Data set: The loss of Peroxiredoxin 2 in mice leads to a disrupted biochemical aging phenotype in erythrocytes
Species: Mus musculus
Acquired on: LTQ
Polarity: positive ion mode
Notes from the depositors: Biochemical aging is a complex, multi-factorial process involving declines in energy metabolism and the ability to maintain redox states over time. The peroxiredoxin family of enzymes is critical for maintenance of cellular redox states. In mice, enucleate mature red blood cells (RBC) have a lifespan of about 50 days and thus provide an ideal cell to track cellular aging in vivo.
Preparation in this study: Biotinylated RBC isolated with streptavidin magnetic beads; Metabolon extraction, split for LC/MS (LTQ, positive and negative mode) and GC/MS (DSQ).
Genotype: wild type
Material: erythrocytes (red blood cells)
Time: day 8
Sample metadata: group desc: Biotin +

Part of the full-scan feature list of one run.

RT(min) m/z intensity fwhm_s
5.91 802.9 1.0e6 2
5.91 449.9 9.4e5 2
5.91 796.7 9.2e5 3
5.91 413.3 5.7e5 2
5.91 795.8 2.3e5 2
5.91 807.0 2.0e5 3
5.91 801.7 1.6e5 3
5.91 800.8 1.5e5 2
5.91 808.5 1.3e5 5
5.91 825.6 1.1e5 4
5.91 491.6 9.1e4 2
5.91 407.6 4.9e5 2
5.91 406.4 1.3e5 2
5.92 388.0 1.4e5 2
5.93 766.3 4.7e5 4
5.93 826.6 2.0e5 2
5.93 431.3 8.9e4 2
5.95 758.5 1.2e6 5
5.96 780.5 3.1e5 5
5.96 180.9 1.5e5 4
5.97 835.6 9.2e4 4
5.99 759.5 6.8e5 7
5.99 701.5 3.4e5 2
5.99 787.5 3.3e5 4
5.99 624.5 9.7e4 2
5.99 716.3 8.8e4 3
6.00 805.1 4.1e7 3
6.00 811.0 1.1e7 4
6.00 495.4 1.6e5 6
6.01 454.0 1.3e6 5
6.01 803.1 1.2e6 4
6.01 408.6 2.2e5 2
6.02 395.1 3.5e7 3
6.02 806.8 1.6e7 3
6.02 810.1 2.1e6 3
6.02 409.6 5.3e5 3
6.02 801.8 3.3e5 4
6.02 623.6 1.9e5 3
6.02 762.5 1.5e5 3
6.02 799.5 1.4e5 4
